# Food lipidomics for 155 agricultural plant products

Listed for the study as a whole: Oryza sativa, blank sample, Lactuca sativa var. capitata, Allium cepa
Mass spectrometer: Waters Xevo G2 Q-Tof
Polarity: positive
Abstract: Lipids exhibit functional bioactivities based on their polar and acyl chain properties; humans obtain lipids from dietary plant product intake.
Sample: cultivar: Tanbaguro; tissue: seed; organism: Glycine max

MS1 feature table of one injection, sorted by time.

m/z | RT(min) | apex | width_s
169.124 | 1.51 | 5.5e2 | 2
239.202 | 1.51 | 5.4e2 | 2
227.201 | 1.51 | 1.3e3 | 3
195.132 | 1.51 | 1.2e3 | 4
271.159 | 1.51 | 1.1e3 | 2
199.170 | 1.51 | 1.0e3 | 3
253.214 | 1.51 | 8.5e2 | 2
229.110 | 1.51 | 6.9e2 | 2
269.138 | 1.52 | 9.6e2 | 12
165.094 | 1.52 | 6.6e2 | 2
225.147 | 1.52 | 6.1e2 | 3
281.239 | 1.52 | 7.4e2 | 2
437.342 | 1.53 | 1.1e3 | 2
255.160 | 1.53 | 1.1e3 | 6
228.197 | 1.53 | 1.8e3 | 21
265.220 | 1.53 | 6.6e2 | 3
147.932 | 1.54 | 1.9e3 | 32
229.150 | 1.54 | 9.4e2 | 2
244.158 | 1.54 | 7.8e2 | 2
251.196 | 1.54 | 5.9e2 | 2
139.051 | 1.54 | 1.3e3 | 4
260.151 | 1.54 | 1.1e3 | 7
243.127 | 1.54 | 8.7e2 | 11
311.295 | 1.54 | 1.6e3 | 12
246.167 | 1.54 | 9.8e2 | 5
293.203 | 1.54 | 9.1e2 | 2
215.128 | 1.54 | 6.7e2 | 4
494.324 | 1.54 | 5.9e2 | 2
262.163 | 1.55 | 6.4e2 | 1
255.231 | 1.55 | 6.3e2 | 1
211.102 | 1.55 | 5.7e2 | 2
146.981 | 1.55 | 1.1e3 | 16
113.061 | 1.55 | 7.0e2 | 6
271.155 | 1.55 | 6.3e2 | 2
482.409 | 1.55 | 6.3e2 | 1
241.103 | 1.55 | 5.8e2 | 5
288.178 | 1.56 | 8.5e2 | 10
239.126 | 1.56 | 7.4e2 | 6
255.124 | 1.56 | 6.9e2 | 8
297.170 | 1.56 | 5.8e2 | 6
403.230 | 1.56 | 5.6e2 | 2
185.076 | 1.56 | 5.5e2 | 3
155.105 | 1.57 | 9.6e2 | 5
151.095 | 1.57 | 8.2e2 | 6
325.200 | 1.57 | 6.5e2 | 4
101.060 | 1.57 | 6.1e2 | 7
171.150 | 1.58 | 8.8e2 | 12
245.140 | 1.58 | 7.2e2 | 6
187.130 | 1.58 | 6.2e2 | 4
197.118 | 1.58 | 1.2e3 | 33
391.280 | 1.58 | 6.3e2 | 3
197.159 | 1.58 | 5.6e2 | 3
215.133 | 1.58 | 5.4e2 | 7
201.115 | 1.59 | 9.0e2 | 5
253.143 | 1.59 | 8.7e2 | 18
281.166 | 1.59 | 7.8e2 | 4
366.337 | 1.60 | 1.4e3 | 5
225.150 | 1.60 | 6.8e2 | 5
391.288 | 1.60 | 6.4e2 | 12
262.167 | 1.60 | 5.9e2 | 3
301.134 | 1.60 | 5.5e2 | 6
223.130 | 1.61 | 6.3e2 | 8
190.958 | 1.62 | 1.5e3 | 18
246.170 | 1.62 | 7.5e2 | 4
165.096 | 1.62 | 5.8e2 | 4
229.144 | 1.63 | 1.3e3 | 12
321.236 | 1.63 | 6.6e2 | 4
555.285 | 1.64 | 7.7e2 | 5
213.151 | 1.64 | 7.6e2 | 7
197.154 | 1.64 | 7.3e2 | 4
185.117 | 1.65 | 1.1e3 | 11
211.099 | 1.65 | 7.6e2 | 7
193.126 | 1.65 | 7.1e2 | 17
241.146 | 1.65 | 6.0e2 | 9
155.109 | 1.66 | 1.5e3 | 14
275.258 | 1.66 | 8.8e2 | 5
201.111 | 1.66 | 8.7e2 | 11
181.123 | 1.66 | 6.8e2 | 19
299.256 | 1.66 | 6.6e2 | 3
257.136 | 1.66 | 6.1e2 | 3
217.108 | 1.66 | 5.7e2 | 7
199.097 | 1.67 | 6.9e2 | 6
155.071 | 1.67 | 5.5e2 | 22
302.191 | 1.68 | 1.1e3 | 4
227.202 | 1.68 | 8.2e2 | 7
195.140 | 1.68 | 7.1e2 | 4
701.381 | 1.68 | 5.5e2 | 5
558.300 | 1.69 | 1.9e3 | 3
274.169 | 1.69 | 1.1e3 | 5
260.154 | 1.69 | 9.6e2 | 10
628.325 | 1.69 | 8.8e2 | 2
193.144 | 1.69 | 5.8e2 | 3
521.282 | 1.70 | 1.0e3 | 6
243.120 | 1.70 | 9.9e2 | 8
226.189 | 1.70 | 6.2e2 | 2
183.138 | 1.70 | 6.0e2 | 7
281.248 | 1.71 | 7.4e2 | 7
241.140 | 1.72 | 1.2e3 | 4
267.155 | 1.72 | 7.5e2 | 5
318.193 | 1.72 | 6.4e2 | 6
155.105 | 1.73 | 1.2e3 | 7
199.167 | 1.74 | 9.7e2 | 6
123.086 | 1.74 | 7.5e2 | 4
299.259 | 1.74 | 7.4e2 | 12
262.164 | 1.74 | 7.1e2 | 5
171.148 | 1.76 | 1.1e3 | 5
115.076 | 1.76 | 8.4e2 | 9
312.300 | 1.76 | 8.1e2 | 4
185.120 | 1.76 | 7.0e2 | 4
171.097 | 1.77 | 9.0e2 | 8
223.096 | 1.77 | 5.5e2 | 11
272.153 | 1.78 | 1.3e3 | 3
297.242 | 1.78 | 1.2e3 | 6
255.160 | 1.78 | 9.4e2 | 4
139.076 | 1.78 | 9.2e2 | 4
255.195 | 1.78 | 6.1e2 | 5
526.434 | 1.79 | 6.4e2 | 8
255.130 | 1.79 | 6.1e2 | 4
570.458 | 1.79 | 5.9e2 | 3
193.147 | 1.79 | 5.8e2 | 4
289.239 | 1.79 | 1.9e3 | 2
643.312 | 1.79 | 1.8e3 | 1
244.157 | 1.79 | 1.2e3 | 3
280.167 | 1.79 | 8.6e2 | 1
246.173 | 1.79 | 7.9e2 | 4
179.111 | 1.79 | 7.1e2 | 3
139.054 | 1.79 | 6.5e2 | 1
255.234 | 1.79 | 6.3e2 | 13
311.294 | 1.80 | 1.9e3 | 20
391.288 | 1.80 | 8.9e2 | 3
227.199 | 1.80 | 8.8e2 | 7
171.152 | 1.80 | 8.1e2 | 2
195.123 | 1.80 | 7.4e2 | 4
342.337 | 1.80 | 6.8e2 | 5
297.245 | 1.80 | 1.1e3 | 4
255.164 | 1.80 | 1.0e3 | 3
171.142 | 1.80 | 9.7e2 | 4
482.407 | 1.80 | 6.6e2 | 8
183.103 | 1.81 | 1.7e3 | 33
271.153 | 1.81 | 1.1e3 | 13
157.085 | 1.81 | 1.0e3 | 1
129.104 | 1.81 | 8.5e2 | 7
288.184 | 1.81 | 8.5e2 | 2
197.154 | 1.81 | 7.1e2 | 5
217.108 | 1.81 | 6.9e2 | 6
171.132 | 1.81 | 6.8e2 | 2
199.095 | 1.81 | 6.3e2 | 2
311.189 | 1.81 | 6.0e2 | 3
205.083 | 1.81 | 1.6e3 | 3
225.114 | 1.81 | 9.8e2 | 14
185.085 | 1.81 | 8.9e2 | 2
146.982 | 1.81 | 8.5e2 | 16
231.121 | 1.81 | 5.6e2 | 2
253.178 | 1.81 | 8.4e2 | 3
151.100 | 1.81 | 6.4e2 | 7
243.121 | 1.81 | 6.1e2 | 2
260.150 | 1.82 | 1.2e3 | 5
147.934 | 1.82 | 1.1e3 | 2
322.278 | 1.82 | 1.1e3 | 3
239.129 | 1.82 | 1.0e3 | 11
251.186 | 1.82 | 9.1e2 | 4
211.090 | 1.82 | 8.9e2 | 1
171.103 | 1.82 | 8.5e2 | 3
623.382 | 1.82 | 2.0e3 | 7
322.273 | 1.82 | 1.3e3 | 3
304.174 | 1.82 | 8.3e2 | 8
205.090 | 1.83 | 1.5e3 | 6
229.144 | 1.83 | 1.2e3 | 12
256.156 | 1.83 | 6.8e2 | 2
643.305 | 1.83 | 6.7e2 | 2
237.151 | 1.83 | 6.4e2 | 6
213.179 | 1.83 | 5.9e2 | 1
211.133 | 1.83 | 2.0e3 | 42
229.148 | 1.83 | 1.2e3 | 10
246.141 | 1.83 | 9.1e2 | 2
280.161 | 1.83 | 6.6e2 | 7
197.157 | 1.84 | 7.4e2 | 7
195.103 | 1.84 | 6.3e2 | 6
628.337 | 1.84 | 1.6e3 | 10
297.243 | 1.84 | 8.9e2 | 7
165.092 | 1.84 | 7.0e2 | 15
255.193 | 1.84 | 5.8e2 | 3
187.097 | 1.84 | 5.6e2 | 3
167.107 | 1.85 | 9.3e2 | 7
267.154 | 1.85 | 9.1e2 | 3
137.095 | 1.85 | 8.6e2 | 2
211.096 | 1.85 | 8.9e2 | 6
173.081 | 1.85 | 7.1e2 | 9
487.299 | 1.86 | 1.5e3 | 5
146.984 | 1.86 | 5.7e2 | 4
173.121 | 1.86 | 5.6e2 | 6
260.146 | 1.87 | 1.1e3 | 6
288.183 | 1.87 | 8.5e2 | 9
199.179 | 1.87 | 8.5e2 | 5
218.144 | 1.87 | 8.0e2 | 5
125.098 | 1.87 | 7.5e2 | 4
245.133 | 1.87 | 7.3e2 | 3
179.104 | 1.87 | 6.3e2 | 6
111.079 | 1.87 | 6.1e2 | 13
195.136 | 1.88 | 9.7e2 | 8
171.102 | 1.88 | 9.5e2 | 4
241.146 | 1.88 | 7.5e2 | 6
188.958 | 1.89 | 1.7e3 | 13
121.123 | 1.89 | 8.1e2 | 4
181.124 | 1.89 | 6.4e2 | 3
239.160 | 1.89 | 5.6e2 | 6
199.135 | 1.90 | 9.2e2 | 2
228.130 | 1.90 | 7.5e2 | 6
255.232 | 1.90 | 7.2e2 | 8
193.120 | 1.90 | 6.9e2 | 7
391.283 | 1.91 | 8.6e2 | 6
239.132 | 1.92 | 8.6e2 | 5
205.087 | 1.93 | 1.1e3 | 7
157.090 | 1.93 | 1.0e3 | 8
213.116 | 1.93 | 8.3e2 | 3
570.461 | 1.93 | 6.3e2 | 10
167.104 | 1.93 | 6.3e2 | 3
526.429 | 1.93 | 5.6e2 | 9
129.105 | 1.94 | 8.7e2 | 7
283.155 | 1.94 | 6.8e2 | 13
129.102 | 1.95 | 1.4e3 | 13
101.061 | 1.95 | 7.5e2 | 9
235.143 | 1.95 | 5.9e2 | 5
227.202 | 1.97 | 8.4e2 | 2
111.084 | 1.97 | 7.4e2 | 4
257.138 | 1.97 | 7.1e2 | 5
229.106 | 1.97 | 5.7e2 | 7
188.961 | 1.98 | 1.2e3 | 5
658.507 | 1.98 | 8.2e2 | 11
146.979 | 1.98 | 8.2e2 | 5
603.349 | 1.98 | 7.2e2 | 5
362.220 | 1.98 | 6.1e2 | 5
223.131 | 1.98 | 5.5e2 | 5
179.108 | 1.98 | 8.1e2 | 14
281.243 | 1.98 | 7.6e2 | 2
262.167 | 1.98 | 7.2e2 | 7
567.409 | 1.98 | 7.1e2 | 2
223.134 | 1.98 | 6.3e2 | 7
498.255 | 1.98 | 5.9e2 | 3
121.101 | 1.98 | 5.4e2 | 7
163.135 | 1.98 | 1.1e3 | 4
246.174 | 1.98 | 7.8e2 | 5
603.320 | 1.98 | 7.1e2 | 4
299.262 | 1.98 | 5.7e2 | 8
482.399 | 1.98 | 5.7e2 | 4
438.381 | 1.98 | 5.6e2 | 7
228.199 | 1.99 | 1.7e3 | 10
139.054 | 1.99 | 9.3e2 | 2
304.177 | 1.99 | 6.5e2 | 7
269.175 | 1.99 | 5.6e2 | 7
598.381 | 2.00 | 1.8e3 | 7
197.119 | 2.00 | 9.1e2 | 2
241.145 | 2.00 | 9.1e2 | 8
187.096 | 2.00 | 5.9e2 | 9
269.245 | 2.01 | 1.3e3 | 8
480.306 | 2.01 | 9.7e2 | 2
279.234 | 2.01 | 9.0e2 | 4
526.436 | 2.01 | 5.9e2 | 7
199.137 | 2.01 | 5.5e2 | 3
225.113 | 2.02 | 1.2e3 | 13
229.147 | 2.02 | 1.1e3 | 8
544.339 | 2.02 | 8.9e2 | 3
151.098 | 2.02 | 8.8e2 | 3
288.178 | 2.02 | 8.5e2 | 11
251.169 | 2.02 | 7.2e2 | 5
333.296 | 2.02 | 7.1e2 | 4
218.138 | 2.02 | 5.5e2 | 10
185.118 | 2.03 | 8.6e2 | 16
391.277 | 2.03 | 7.5e2 | 7
139.051 | 2.03 | 7.1e2 | 4
195.099 | 2.03 | 6.9e2 | 3
603.335 | 2.04 | 1.5e3 | 6
157.087 | 2.04 | 1.4e3 | 10
275.258 | 2.04 | 1.3e3 | 6
375.252 | 2.04 | 1.2e3 | 5
201.116 | 2.04 | 8.1e2 | 8
127.113 | 2.04 | 5.7e2 | 8
370.296 | 2.05 | 1.4e3 | 3
269.173 | 2.05 | 9.1e2 | 5
288.181 | 2.05 | 8.8e2 | 6
375.258 | 2.05 | 8.4e2 | 5
220.119 | 2.05 | 7.0e2 | 2
281.244 | 2.05 | 5.8e2 | 3
246.169 | 2.06 | 9.1e2 | 4
153.092 | 2.06 | 8.5e2 | 11
146.981 | 2.06 | 7.2e2 | 9
292.286 | 2.06 | 7.0e2 | 3
209.120 | 2.06 | 7.0e2 | 4
228.128 | 2.06 | 6.1e2 | 5
391.287 | 2.07 | 1.1e3 | 3
253.139 | 2.07 | 1.0e3 | 5
520.326 | 2.07 | 8.6e2 | 5
119.090 | 2.07 | 7.6e2 | 13
285.169 | 2.07 | 6.3e2 | 5
201.113 | 2.08 | 8.8e2 | 4
295.186 | 2.08 | 7.7e2 | 1
267.122 | 2.08 | 5.5e2 | 3
195.108 | 2.08 | 8.2e2 | 3
481.306 | 2.08 | 9.0e2 | 2
502.286 | 2.08 | 7.4e2 | 2
283.262 | 2.08 | 5.9e2 | 11
149.932 | 2.09 | 1.9e3 | 17
157.089 | 2.09 | 1.1e3 | 2
213.152 | 2.09 | 7.9e2 | 5
223.138 | 2.09 | 6.7e2 | 2
169.126 | 2.09 | 6.3e2 | 15
171.148 | 2.09 | 1.3e3 | 8
271.193 | 2.09 | 9.4e2 | 3
262.168 | 2.09 | 8.7e2 | 8
211.098 | 2.09 | 8.4e2 | 8
271.148 | 2.09 | 7.1e2 | 2
139.079 | 2.09 | 6.5e2 | 10
205.086 | 2.10 | 1.3e3 | 5
269.178 | 2.10 | 6.3e2 | 5
244.151 | 2.10 | 5.9e2 | 3
274.172 | 2.10 | 5.9e2 | 4
213.112 | 2.10 | 1.3e3 | 13
195.135 | 2.10 | 1.2e3 | 2
167.108 | 2.10 | 8.3e2 | 9
185.085 | 2.10 | 5.9e2 | 2
255.160 | 2.11 | 1.1e3 | 4
139.051 | 2.11 | 8.8e2 | 3
199.170 | 2.11 | 8.3e2 | 2
275.253 | 2.11 | 8.0e2 | 5
229.142 | 2.11 | 8.0e2 | 2
280.165 | 2.11 | 6.2e2 | 5
187.100 | 2.11 | 5.6e2 | 7
624.388 | 2.12 | 6.9e2 | 4
234.134 | 2.12 | 6.0e2 | 2
269.249 | 2.12 | 1.4e3 | 19
281.243 | 2.12 | 9.4e2 | 2
251.191 | 2.12 | 8.0e2 | 3
280.159 | 2.12 | 6.4e2 | 2
239.129 | 2.12 | 1.1e3 | 9
225.113 | 2.12 | 8.5e2 | 5
197.156 | 2.12 | 6.1e2 | 3
111.082 | 2.12 | 5.9e2 | 11
115.074 | 2.12 | 5.6e2 | 8
496.342 | 2.13 | 1.5e3 | 2
275.258 | 2.13 | 7.0e2 | 2
318.193 | 2.13 | 6.8e2 | 5
522.351 | 2.13 | 8.2e2 | 2
283.160 | 2.13 | 6.4e2 | 3
243.123 | 2.13 | 6.3e2 | 3
213.148 | 2.13 | 5.7e2 | 2
228.196 | 2.14 | 2.1e3 | 26
346.272 | 2.14 | 1.1e3 | 2
167.104 | 2.14 | 7.8e2 | 4
123.084 | 2.14 | 7.6e2 | 6
366.301 | 2.16 | 8.4e2 | 2
195.135 | 2.16 | 7.7e2 | 8
496.333 | 2.16 | 6.8e2 | 4
246.169 | 2.16 | 6.7e2 | 7
114.094 | 2.16 | 6.3e2 | 6
269.175 | 2.16 | 6.0e2 | 6
271.150 | 2.16 | 5.8e2 | 4
130.159 | 2.16 | 5.4e2 | 5
510.351 | 2.16 | 1.6e3 | 3
253.144 | 2.16 | 9.8e2 | 17
195.140 | 2.16 | 8.3e2 | 6
269.137 | 2.16 | 7.9e2 | 8
193.119 | 2.16 | 7.6e2 | 5
227.204 | 2.16 | 7.0e2 | 6
184.074 | 2.17 | 7.9e2 | 4
239.169 | 2.17 | 6.0e2 | 6
691.241 | 2.17 | 6.0e2 | 3
169.125 | 2.19 | 6.1e2 | 9
335.222 | 2.19 | 5.5e2 | 7
228.137 | 2.19 | 5.5e2 | 4
1060.681 | 2.20 | 1.6e3 | 3
513.327 | 2.20 | 7.6e2 | 5
686.324 | 2.20 | 7.1e2 | 4
225.109 | 2.21 | 8.6e2 | 6
353.327 | 2.21 | 7.2e2 | 8
151.112 | 2.21 | 6.1e2 | 4
170.087 | 2.21 | 6.0e2 | 2
146.980 | 2.21 | 5.7e2 | 8
201.112 | 2.22 | 1.2e3 | 10
205.086 | 2.22 | 1.1e3 | 3
197.118 | 2.22 | 9.4e2 | 11
215.128 | 2.23 | 6.7e2 | 7
260.150 | 2.24 | 1.1e3 | 14
193.123 | 2.24 | 6.4e2 | 5
255.227 | 2.24 | 5.7e2 | 5
241.143 | 2.25 | 1.6e3 | 5
211.094 | 2.25 | 8.0e2 | 5
199.097 | 2.25 | 6.4e2 | 4
262.164 | 2.25 | 6.4e2 | 5
267.145 | 2.25 | 6.4e2 | 6
275.261 | 2.25 | 5.7e2 | 4
127.075 | 2.25 | 5.7e2 | 5
205.090 | 2.26 | 1.0e3 | 3
190.961 | 2.26 | 9.3e2 | 5
113.059 | 2.26 | 7.9e2 | 6
181.123 | 2.26 | 6.6e2 | 9
139.075 | 2.26 | 6.0e2 | 9
190.957 | 2.27 | 1.6e3 | 8
179.109 | 2.27 | 5.9e2 | 2
188.958 | 2.28 | 1.7e3 | 12
121.123 | 2.28 | 8.4e2 | 4
